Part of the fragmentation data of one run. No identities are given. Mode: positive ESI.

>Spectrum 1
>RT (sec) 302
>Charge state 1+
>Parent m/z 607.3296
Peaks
605.317=7
607.329=100

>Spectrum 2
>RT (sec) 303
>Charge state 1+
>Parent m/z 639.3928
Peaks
639.391=100

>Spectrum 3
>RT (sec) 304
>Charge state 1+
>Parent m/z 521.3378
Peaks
519.275=45
521.336=100

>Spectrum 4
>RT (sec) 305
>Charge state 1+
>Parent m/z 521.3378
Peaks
447.256=4
461.272=3
475.251=2
519.273=20
521.333=100

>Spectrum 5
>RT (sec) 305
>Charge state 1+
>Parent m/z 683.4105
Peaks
625.377=1
681.401=3
683.418=100

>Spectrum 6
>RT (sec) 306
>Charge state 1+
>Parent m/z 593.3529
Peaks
591.293=5
591.371=3
593.350=100

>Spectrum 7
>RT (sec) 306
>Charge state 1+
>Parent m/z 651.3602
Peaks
217.745=1
539.232=1
649.344=11
651.355=100

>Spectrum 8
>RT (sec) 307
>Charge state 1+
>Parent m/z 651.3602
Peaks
315.141=4
359.167=9
375.163=3
377.178=7
403.193=3
419.188=2
421.202=3
457.241=2
459.258=2
553.283=6
579.334=20
605.315=3
649.334=6
651.354=100

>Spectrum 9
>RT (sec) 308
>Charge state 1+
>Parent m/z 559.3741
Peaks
541.363=3
542.362=2
557.208=2
557.302=21
557.362=18
559.374=100

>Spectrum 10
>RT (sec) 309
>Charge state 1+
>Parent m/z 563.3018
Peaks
447.253=1
471.312=1
475.252=3
485.329=1
491.283=12
499.228=2
503.340=3
505.300=2
517.392=5
519.279=5
543.248=1
543.370=12
561.329=2
563.301=100

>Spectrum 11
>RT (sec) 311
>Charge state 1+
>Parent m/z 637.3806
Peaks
492.967=1
635.317=4
637.377=100

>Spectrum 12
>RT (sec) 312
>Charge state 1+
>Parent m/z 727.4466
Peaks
710.433=1
727.445=100

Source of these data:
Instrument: LTQ Orbitrap Elite
Sample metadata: run type: blank; method: HCD 25 fragmentation
Data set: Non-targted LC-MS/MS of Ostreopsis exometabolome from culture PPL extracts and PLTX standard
